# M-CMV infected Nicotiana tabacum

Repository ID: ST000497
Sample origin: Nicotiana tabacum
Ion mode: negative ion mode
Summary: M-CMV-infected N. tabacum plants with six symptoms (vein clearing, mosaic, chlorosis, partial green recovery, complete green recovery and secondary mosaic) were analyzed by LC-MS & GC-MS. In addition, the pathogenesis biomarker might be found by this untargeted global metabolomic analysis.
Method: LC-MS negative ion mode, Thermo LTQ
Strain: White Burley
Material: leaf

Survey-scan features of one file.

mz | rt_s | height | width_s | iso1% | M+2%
764.6 | 265 | 6.0e2 | 6 | - | -
971.5 | 265 | 5.8e2 | 3 | - | -
401.3 | 266 | 5.6e3 | 4 | - | -
799.4 | 266 | 1.5e3 | 2 | 38 | -
705.4 | 266 | 1.3e3 | 2 | - | -
517.4 | 266 | 1.1e3 | 13 | - | -
561.3 | 266 | 7.5e2 | 13 | - | -
417.2 | 266 | 7.3e2 | 4 | - | -
974.9 | 266 | 6.3e2 | 2 | - | -
314.3 | 266 | 6.3e2 | 11 | - | -
747.3 | 266 | 6.0e2 | 23 | - | -
392.3 | 266 | 3.4e3 | 2 | 24 | -
828.5 | 266 | 3.0e3 | 2 | 52 | -
706.5 | 266 | 9.7e2 | 4 | - | -
301.2 | 266 | 9.7e2 | 4 | - | -
454.4 | 266 | 7.3e2 | 6 | - | -
415.1 | 266 | 6.8e2 | 13 | - | -
667.5 | 266 | 6.4e2 | 11 | - | -
309.2 | 267 | 1.9e3 | 2 | - | -
569.1 | 267 | 1.4e3 | 4 | - | -
738.4 | 267 | 1.0e3 | 3 | - | -
696.9 | 267 | 7.5e2 | 5 | - | -
525.5 | 267 | 6.2e2 | 5 | - | -
722.4 | 267 | 6.2e2 | 7 | - | -
375.2 | 267 | 1.4e3 | 2 | - | -
335.2 | 267 | 9.3e2 | 4 | - | -
737.5 | 267 | 7.8e2 | 5 | - | -
852.4 | 267 | 7.2e2 | 9 | - | -
663.7 | 267 | 6.5e2 | 5 | - | -
531.4 | 267 | 2.4e3 | 3 | - | -
687.5 | 267 | 2.3e3 | 2 | 55 | -
853.3 | 267 | 1.8e3 | 4 | 48 | 22
251.0 | 267 | 1.7e3 | 18 | - | -
437.0 | 267 | 1.5e3 | 2 | - | -
389.1 | 267 | 8.1e2 | 7 | - | -
682.5 | 267 | 7.0e2 | 10 | - | -
394.3 | 267 | 6.5e2 | 5 | - | -
673.4 | 267 | 6.3e2 | 14 | - | -
395.2 | 268 | 3.3e3 | 3 | - | -
345.3 | 268 | 9.6e2 | 20 | - | -
337.3 | 268 | 8.5e2 | 5 | - | -
946.5 | 268 | 8.2e2 | 3 | - | -
721.4 | 268 | 7.7e2 | 18 | - | -
475.4 | 268 | 6.2e2 | 2 | - | -
643.4 | 268 | 5.5e3 | 2 | 50 | -
725.4 | 268 | 1.8e3 | 3 | 54 | -
589.2 | 268 | 1.3e3 | 3 | - | -
590.2 | 268 | 9.3e2 | 3 | - | -
493.3 | 268 | 8.8e2 | 3 | - | -
248.1 | 268 | 7.9e2 | 3 | - | -
568.1 | 268 | 6.6e2 | 5 | - | -
477.4 | 268 | 6.3e2 | 5 | - | -
307.3 | 269 | 2.1e3 | 2 | - | -
313.4 | 269 | 1.8e3 | 3 | - | -
305.2 | 269 | 1.6e3 | 3 | - | -
735.3 | 269 | 7.9e2 | 2 | - | -
664.4 | 269 | 6.7e2 | 21 | - | -
481.3 | 269 | 6.7e2 | 16 | - | -
809.3 | 269 | 1.2e3 | 5 | - | -
708.3 | 269 | 1.2e3 | 5 | 56 | -
886.5 | 269 | 1.2e3 | 5 | 48 | -
404.3 | 269 | 1.1e3 | 3 | - | -
348.4 | 269 | 8.4e2 | 12 | - | -
801.4 | 269 | 7.7e2 | 2 | - | -
586.8 | 269 | 7.4e2 | 4 | - | -
627.3 | 269 | 6.8e2 | 5 | - | -
719.4 | 269 | 6.8e2 | 3 | - | -
631.3 | 269 | 6.5e2 | 5 | - | -
228.9 | 270 | 2.6e3 | 19 | - | -
806.4 | 270 | 1.4e3 | 2 | - | -
851.3 | 270 | 1.3e3 | 7 | - | -
733.1 | 270 | 1.2e3 | 2 | - | -
372.6 | 270 | 7.7e2 | 9 | - | -
710.4 | 270 | 7.0e2 | 11 | - | -
478.3 | 270 | 6.0e2 | 6 | - | -
327.3 | 270 | 4.2e3 | 6 | - | -
421.3 | 270 | 2.4e3 | 2 | 30 | -
465.3 | 270 | 1.3e3 | 2 | - | -
128.1 | 270 | 1.2e3 | 42 | - | -
713.3 | 270 | 1.2e3 | 5 | - | -
723.3 | 270 | 1.1e3 | 9 | - | -
711.3 | 270 | 9.7e2 | 5 | - | -
272.7 | 270 | 9.6e2 | 7 | - | -
547.2 | 270 | 9.4e2 | 6 | - | -
712.6 | 270 | 7.6e2 | 7 | - | -
451.3 | 270 | 7.4e2 | 5 | - | -
802.4 | 270 | 7.3e2 | 3 | - | -
574.8 | 270 | 6.2e2 | 7 | - | -
896.5 | 271 | 1.1e3 | 3 | - | -
294.2 | 271 | 6.5e2 | 4 | - | -
621.4 | 271 | 2.2e3 | 4 | 41 | -
292.1 | 271 | 1.7e3 | 2 | - | -
641.3 | 271 | 1.6e3 | 2 | - | -
642.5 | 271 | 1.1e3 | 7 | - | -
620.7 | 271 | 7.8e2 | 6 | - | -
587.2 | 271 | 7.2e2 | 8 | - | -
824.3 | 271 | 7.1e2 | 2 | - | -
319.4 | 272 | 2.1e3 | 2 | 35 | -
251.0 | 272 | 1.6e3 | 32 | - | -
321.3 | 272 | 1.5e3 | 2 | - | -
